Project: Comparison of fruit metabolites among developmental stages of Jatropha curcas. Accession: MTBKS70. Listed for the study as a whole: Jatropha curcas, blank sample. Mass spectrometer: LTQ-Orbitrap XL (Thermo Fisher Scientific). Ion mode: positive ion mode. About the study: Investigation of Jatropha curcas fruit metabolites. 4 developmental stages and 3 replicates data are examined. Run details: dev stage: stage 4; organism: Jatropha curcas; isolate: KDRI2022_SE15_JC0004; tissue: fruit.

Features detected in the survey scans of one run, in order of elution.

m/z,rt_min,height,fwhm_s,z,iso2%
666.245,12.32,4.6e4,17,-,-
388.196,12.39,1.8e5,9,-,-
251.112,12.39,1.0e5,15,-,-
269.101,12.39,1.0e5,7,-,-
275.071,12.39,5.6e4,13,-,-
136.062,12.39,5.5e4,9,-,-
289.068,12.39,5.3e4,17,-,-
390.212,12.42,2.4e5,9,1,-
291.084,12.42,2.1e5,9,-,-
298.186,12.42,2.0e5,13,-,-
296.170,12.42,1.9e5,17,1,-
505.249,12.42,1.7e5,7,1,-
275.110,12.42,1.6e5,11,-,-
277.086,12.42,1.4e5,11,-,-
323.092,12.42,1.3e5,9,-,-
369.116,12.42,6.2e4,15,-,-
237.087,12.45,1.6e5,9,-,-
166.554,12.45,1.1e5,11,-,-
139.050,12.48,1.5e5,9,-,-
227.035,12.48,8.8e4,205,-,-
249.063,12.48,5.4e4,14,-,-
235.081,12.51,1.5e5,15,-,-
238.093,12.51,4.5e4,10,-,-
254.102,12.54,2.7e5,12,2,-
204.087,12.54,1.8e5,18,-,-
149.081,12.54,1.5e5,27,-,-
328.160,12.54,1.5e5,14,-,-
131.070,12.54,7.5e4,25,-,-
335.092,12.54,4.9e4,26,-,-
529.134,12.54,4.9e4,14,-,-
476.197,12.58,3.3e5,14,1,-
206.045,12.58,3.0e5,14,1,-
233.024,12.58,2.2e5,16,-,-
191.103,12.58,1.8e5,14,-,-
438.210,12.58,1.2e5,8,-,-
481.153,12.58,9.7e4,12,-,-
507.197,12.58,9.1e4,12,-,-
497.127,12.58,8.4e4,14,-,-
441.160,12.58,7.6e4,10,-,-
261.145,12.58,7.3e4,12,-,-
483.129,12.58,7.0e4,12,-,-
103.039,12.58,6.5e4,12,-,-
219.608,12.58,5.2e4,10,-,-
259.075,12.58,4.6e4,19,-,-
262.011,12.58,4.6e4,10,-,-
311.134,12.58,4.3e4,14,-,-
186.076,12.61,2.1e5,18,1,-
203.139,12.61,2.0e5,10,-,-
180.052,12.61,1.6e5,10,-,-
394.171,12.61,1.0e5,14,-,-
294.019,12.61,7.6e4,14,-,-
162.055,12.61,6.7e4,14,-,-
202.107,12.61,4.9e4,10,-,-
197.081,12.61,4.6e4,16,-,-
334.096,12.65,6.1e4,10,-,-
232.028,12.65,5.9e4,10,-,-
446.152,12.68,2.5e5,12,1,-
166.555,12.68,8.3e4,10,-,-
163.060,12.71,4.7e5,39,1,-
298.186,12.71,4.6e5,10,1,-
505.249,12.71,2.9e5,8,-,-
275.110,12.71,2.4e5,10,1,-
585.203,12.71,2.4e5,8,1,-
291.084,12.71,2.3e5,10,-,-
189.123,12.71,2.1e5,10,-,-
415.181,12.71,2.1e5,10,-,-
152.057,12.71,1.8e5,10,-,-
323.092,12.71,1.4e5,10,-,-
976.453,12.71,8.2e4,16,2,-
198.542,12.71,8.0e4,14,-,-
439.139,12.71,8.0e4,8,-,-
447.108,12.71,7.5e4,8,-,-
217.107,12.71,6.8e4,10,-,-
312.078,12.71,5.5e4,10,-,-
335.055,12.71,5.3e4,8,-,-
369.116,12.71,5.2e4,10,-,-
431.058,12.71,5.0e4,18,-,-
941.356,12.71,4.6e4,12,-,-
682.183,12.74,3.8e5,10,1,6
403.045,12.74,3.5e5,16,1,-
371.038,12.74,3.2e5,14,1,6
355.064,12.74,2.7e5,18,1,-
171.029,12.74,2.7e5,12,-,-
206.531,12.74,1.5e5,16,2,-
357.040,12.74,1.4e5,18,1,-
449.069,12.74,1.4e5,18,1,-
687.138,12.74,1.3e5,10,1,-
527.061,12.74,1.3e5,12,-,-
378.139,12.74,1.3e5,12,-,-
665.156,12.74,9.1e4,10,1,-
214.517,12.74,9.1e4,14,-,-
180.087,12.74,9.0e4,18,-,-
219.008,12.74,8.9e4,14,-,-
519.093,12.74,8.2e4,16,-,-
325.113,12.74,7.6e4,10,-,-
352.055,12.74,7.5e4,10,-,-
215.537,12.74,6.5e4,18,-,-
349.071,12.74,6.1e4,20,-,-
703.112,12.74,5.9e4,14,-,-
495.135,12.74,5.1e4,10,-,-
315.071,12.74,4.8e4,18,-,-
258.145,12.78,2.2e5,14,-,-
276.637,12.78,7.1e4,10,-,-
227.044,12.78,4.4e4,14,-,-
286.092,12.81,4.8e5,10,-,-
200.128,12.81,2.9e5,16,1,-
348.129,12.81,4.7e4,14,-,-
267.107,12.84,3.4e5,10,1,-
105.055,12.84,1.8e5,10,-,-
291.065,12.84,1.6e5,10,-,-
298.150,12.84,1.5e5,10,-,-
263.112,12.84,1.4e5,10,-,-
289.089,12.84,1.1e5,8,-,-
305.063,12.84,1.0e5,10,-,-
416.870,12.84,9.9e4,8,3,-
337.071,12.84,8.1e4,8,-,-
312.165,12.84,7.7e4,10,-,-
237.019,12.84,5.0e4,31,-,-
177.034,12.88,4.3e5,39,-,-
431.711,12.88,1.1e5,8,2,-
235.175,12.88,6.1e4,41,-,-
173.544,12.88,5.6e4,10,-,-
277.086,12.91,2.0e5,10,-,-
261.144,12.91,1.5e5,10,-,-
166.554,12.91,1.0e5,10,-,-
505.249,12.91,7.6e4,8,-,-
271.158,12.91,7.5e4,8,-,-
287.093,12.91,5.3e4,35,-,-
174.541,12.91,5.2e4,20,-,-
378.176,12.94,5.8e4,12,-,-
480.171,12.94,5.3e4,14,-,-
268.061,12.94,4.8e4,58,-,-
371.145,12.98,2.6e5,17,1,-
188.092,12.98,2.5e5,16,-,-
269.081,12.98,1.8e5,100,-,-
259.075,12.98,8.9e4,10,-,-
239.139,12.98,8.0e4,10,-,-
203.139,13.01,2.5e5,10,1,-
509.199,13.01,8.0e4,14,1,-
481.106,13.01,7.4e4,10,-,-
250.051,13.04,1.9e5,108,-,-
221.092,13.04,1.2e5,10,-,-
196.154,13.04,7.4e4,38,-,-
151.097,13.04,6.6e4,70,-,-
325.139,13.04,5.9e4,8,-,-
282.155,13.04,5.7e4,14,-,-
311.127,13.07,1.4e5,11,-,-
234.097,13.07,4.6e4,13,-,-
189.123,13.10,3.2e5,10,-,-
209.024,13.10,7.8e4,62,-,-
297.118,13.14,2.6e5,10,1,-
135.065,13.14,2.3e5,10,-,-
205.113,13.14,1.3e5,8,-,-
328.160,13.14,1.2e5,11,-,-
149.081,13.14,1.1e5,11,-,-
367.082,13.14,8.5e4,11,-,-
290.171,13.14,7.8e4,10,-,-
335.074,13.14,7.2e4,10,-,-
512.161,13.14,6.5e4,11,-,-
306.101,13.14,5.9e4,8,-,-
319.100,13.14,5.8e4,10,-,-
342.176,13.14,5.2e4,10,-,-
131.070,13.14,4.9e4,13,-,-
321.076,13.14,4.8e4,10,-,-
335.092,13.14,4.7e4,11,-,-
263.089,13.14,4.7e4,9,-,-
232.022,13.14,4.5e4,85,-,-
394.171,13.17,1.1e5,12,-,-
279.107,13.17,7.1e4,10,-,-
117.055,13.17,4.9e4,13,-,-
185.045,13.17,4.6e4,15,-,-
352.103,13.20,5.0e5,13,1,-
326.181,13.20,3.2e5,8,1,-
385.171,13.20,2.1e5,8,-,-
190.050,13.20,2.1e5,13,1,-
319.079,13.20,2.0e5,10,-,-
206.102,13.20,1.6e5,10,-,-
303.105,13.20,1.5e5,8,-,-
351.087,13.20,1.2e5,10,-,-
305.081,13.20,1.1e5,8,-,-
190.144,13.20,1.1e5,10,-,-
180.552,13.20,9.9e4,8,-,-
101.060,13.20,7.9e4,10,-,-
119.070,13.20,7.7e4,12,-,-
261.097,13.20,4.9e4,12,-,-
281.123,13.20,4.6e4,8,-,-
220.118,13.20,4.5e4,10,-,-
159.076,13.23,1.9e5,10,-,-
315.071,13.23,1.5e5,12,-,-
365.146,13.23,1.1e5,10,-,-
416.141,13.23,7.9e4,8,-,-
254.088,13.23,5.5e4,8,-,-
258.097,13.23,5.0e4,10,-,-
215.066,13.23,4.8e4,10,-,-
146.081,13.27,1.4e5,12,-,-
144.057,13.27,8.3e4,10,-,-
235.175,13.27,5.0e4,42,-,-
159.113,13.30,2.1e5,10,-,-
176.032,13.30,2.0e5,246,-,-
333.082,13.30,1.3e5,13,-,-
350.108,13.30,1.0e5,13,-,-
1068.326,13.30,6.5e4,10,1,-
171.149,13.33,4.4e5,967,1,-
204.027,13.33,3.0e5,247,-,-
194.042,13.33,4.5e4,48,-,-
177.034,13.36,4.8e5,34,-,-
510.022,13.36,2.5e5,15,-,-
527.048,13.36,1.6e5,13,-,-
462.896,13.36,1.2e5,8,3,-
430.065,13.36,9.1e4,15,-,-
262.165,13.36,8.1e4,11,-,-
212.092,13.36,6.3e4,9,-,-
415.197,13.36,5.7e4,13,-,-
346.197,13.36,4.9e4,9,-,-
103.112,13.39,4.7e5,111,-,-
161.081,13.39,1.2e5,9,-,-
174.076,13.39,7.4e4,25,-,-
490.980,13.39,6.2e4,8,-,-
219.086,13.39,6.1e4,11,-,-
492.995,13.39,5.7e4,15,-,-
236.089,13.39,5.4e4,44,-,-
557.980,13.39,5.1e4,17,-,-
239.139,13.39,5.0e4,8,-,-
385.170,13.42,1.5e5,9,-,-
219.134,13.42,6.4e4,17,-,-
143.070,13.42,4.7e4,17,-,-
234.097,13.42,4.4e4,9,-,-
312.129,13.42,4.4e4,9,-,-
423.713,13.45,5.6e4,9,-,-
186.118,13.45,4.9e4,6,-,-
207.086,13.45,4.4e4,8,-,-
263.112,13.48,1.0e5,9,-,-
208.046,13.52,2.6e5,11,1,-
184.060,13.52,9.2e4,11,-,-
430.192,13.55,5.9e4,10,-,-
215.139,13.55,4.4e4,27,-,-
267.144,13.58,5.6e4,8,-,-
168.102,13.61,3.9e5,8,1,-
151.075,13.61,1.8e5,8,-,-
476.122,13.61,5.1e4,10,-,-
387.140,13.61,5.0e4,12,-,-
177.034,13.65,5.1e5,14,-,-
300.108,13.65,1.5e5,12,1,-
394.071,13.65,1.1e5,12,1,-
440.077,13.65,9.6e4,14,-,-
213.076,13.65,8.6e4,8,-,-
253.118,13.65,8.0e4,10,-,-
392.095,13.65,6.3e4,12,-,-
408.069,13.65,6.3e4,14,-,-
1140.655,13.65,6.0e4,54,-,-
739.219,13.65,5.0e4,10,-,-
138.055,13.65,4.6e4,16,-,-
200.092,13.65,4.6e4,14,-,-
419.214,13.65,4.4e4,8,-,-
158.081,13.68,9.6e4,10,-,-
352.695,13.68,8.8e4,8,-,-
320.134,13.68,7.1e4,10,-,-
267.268,13.68,6.1e4,625,-,-
166.123,13.71,4.2e5,10,-,-
298.115,13.71,2.6e5,10,-,-
1118.723,13.71,1.6e5,445,1,-
312.129,13.71,1.1e5,10,-,-
184.133,13.71,9.3e4,67,-,-
510.182,13.71,8.5e4,10,-,-
243.650,13.71,6.2e4,8,-,-
286.092,13.75,4.5e5,8,-,-
545.944,13.75,1.0e5,58,-,-
393.139,13.75,5.2e4,10,-,-
520.261,13.75,5.1e4,8,-,-
286.128,13.78,4.6e5,8,1,-
217.155,13.78,2.3e5,10,-,-
144.066,13.78,1.4e5,13,-,-
447.208,13.78,1.0e5,10,-,-
106.065,13.78,8.3e4,8,-,-
382.171,13.81,4.1e5,19,-,-
315.071,13.81,1.6e5,9,1,-
259.129,13.81,8.6e4,9,-,-
333.082,13.81,7.9e4,7,-,-
199.180,13.81,7.0e4,449,-,-
304.139,13.81,6.4e4,10,-,-
563.933,13.84,7.4e4,29,3,-
219.086,13.84,4.3e4,9,-,-
308.134,13.90,6.1e4,8,-,-
472.202,13.90,4.7e4,11,-,-
173.076,13.93,3.1e5,8,2,-
150.073,13.93,1.6e5,8,-,-
625.276,13.93,1.1e5,712,-,-
433.229,13.93,8.2e4,8,-,-
386.165,13.93,5.7e4,9,-,-
220.118,13.97,2.2e5,9,-,-
267.134,13.97,8.9e4,9,-,-
369.139,13.97,8.6e4,9,-,-
383.174,13.97,6.5e4,19,-,-
275.076,13.97,6.1e4,19,-,-
443.159,13.97,4.5e4,8,-,-
179.013,14.00,1.1e5,228,-,-
150.055,14.00,8.4e4,10,-,-
452.176,14.00,7.1e4,8,-,-
547.238,14.03,1.8e5,6,3,-
541.615,14.03,6.4e4,48,-,-
101.060,14.03,5.1e4,15,-,-
163.097,14.06,4.3e5,8,-,-
325.149,14.06,2.9e5,8,-,-
145.086,14.06,2.6e5,8,-,-
342.176,14.06,9.8e4,8,-,-
349.107,14.06,9.1e4,8,-,-
370.207,14.06,7.9e4,8,-,-
347.131,14.06,6.3e4,8,-,-
493.155,14.06,6.1e4,8,-,-
127.075,14.06,5.7e4,8,-,-
363.105,14.06,5.4e4,8,-,-
297.108,14.09,1.0e5,10,-,-
235.175,14.09,6.8e4,106,-,-
283.021,14.13,1.4e5,12,-,-
240.134,14.13,1.3e5,10,-,-
216.159,14.13,1.2e5,10,-,-
244.658,14.13,7.7e4,8,-,-
361.053,14.13,6.2e4,14,-,-
344.990,14.13,5.3e4,12,-,-
121.028,14.13,5.0e4,8,-,-
629.951,14.13,4.5e4,14,3,-
476.176,14.16,4.1e5,8,1,-
315.029,14.16,3.7e5,12,1,-
361.035,14.16,2.9e5,14,1,-
267.048,14.16,2.5e5,12,1,-
513.082,14.16,1.8e5,10,1,-
199.060,14.16,1.6e5,12,-,-
183.037,14.16,1.4e5,12,2,-
157.050,14.16,1.3e5,12,-,-
264.039,14.16,1.3e5,8,-,-
443.176,14.16,1.2e5,10,-,-
757.141,14.16,1.2e5,8,1,-
162.523,14.16,1.0e5,12,-,-
559.088,14.16,9.5e4,10,-,-
834.407,14.16,7.5e4,127,-,-
375.087,14.16,6.3e4,14,-,-
281.113,14.16,6.2e4,8,-,-
234.097,14.16,5.6e4,8,-,-
297.019,14.16,4.8e4,10,-,-
460.203,14.16,4.7e4,10,-,-
111.044,14.16,4.7e4,12,-,-
190.107,14.16,4.7e4,10,-,-
166.086,14.19,3.7e5,8,1,-
206.102,14.19,1.0e5,10,-,-
171.529,14.19,9.5e4,12,-,-
168.066,14.19,8.4e4,12,-,-
305.123,14.19,5.2e4,12,-,-
177.034,14.26,5.2e5,8,-,-
166.144,14.26,3.2e5,12,1,-
103.075,14.26,1.9e5,12,-,-
138.113,14.26,1.7e5,10,-,-
246.097,14.26,1.2e5,13,-,-
143.068,14.26,1.1e5,10,-,-
320.134,14.29,1.9e5,10,-,-
141.055,14.29,6.4e4,10,-,-
327.066,14.29,5.0e4,6,-,-
267.086,14.29,4.9e4,8,-,-
325.089,14.29,4.6e4,8,-,-
483.113,14.29,4.5e4,10,-,-
154.086,14.32,5.3e5,10,1,-
181.073,14.32,3.9e5,6,2,-
317.182,14.32,1.2e5,10,-,-
413.165,14.32,1.1e5,12,-,-
173.076,14.32,8.6e4,8,-,-
315.123,14.32,6.7e4,10,-,-
182.081,14.32,6.5e4,8,-,-
345.145,14.32,6.4e4,8,-,-
308.171,14.32,6.0e4,10,-,-
430.192,14.32,5.9e4,10,-,-
415.449,14.32,5.5e4,25,-,-
282.019,14.35,1.8e5,10,-,-
361.139,14.35,1.3e5,8,1,-
158.071,14.35,1.1e5,8,-,-
301.050,14.35,9.6e4,10,-,-
355.102,14.35,4.4e4,11,-,-
452.166,14.35,4.3e4,8,-,-
391.219,14.38,8.7e4,8,-,-
159.065,14.42,7.5e4,10,-,-
465.103,14.42,6.1e4,19,-,-
168.102,14.45,1.4e5,10,-,-
365.155,14.45,1.1e5,10,-,-
151.075,14.45,6.8e4,10,-,-
330.118,14.45,6.3e4,11,-,-
517.257,14.45,4.8e4,8,-,-
430.065,14.48,4.2e5,11,1,-
413.038,14.48,2.8e5,7,1,-
333.082,14.48,1.1e5,7,-,-
478.023,14.48,1.1e5,7,-,-
483.002,14.48,9.4e4,9,-,-
202.107,14.48,7.7e4,11,-,-
180.087,14.48,6.4e4,9,-,-
492.012,14.48,5.8e4,11,-,-
450.994,14.48,5.8e4,9,-,-
497.054,14.48,5.6e4,9,-,-
1016.430,14.48,5.3e4,7,2,-
215.103,14.51,1.2e5,11,-,-
163.096,14.51,6.5e4,15,-,-
474.183,14.51,6.0e4,7,-,-
260.160,14.51,5.4e4,11,-,-
325.149,14.51,5.1e4,19,-,-
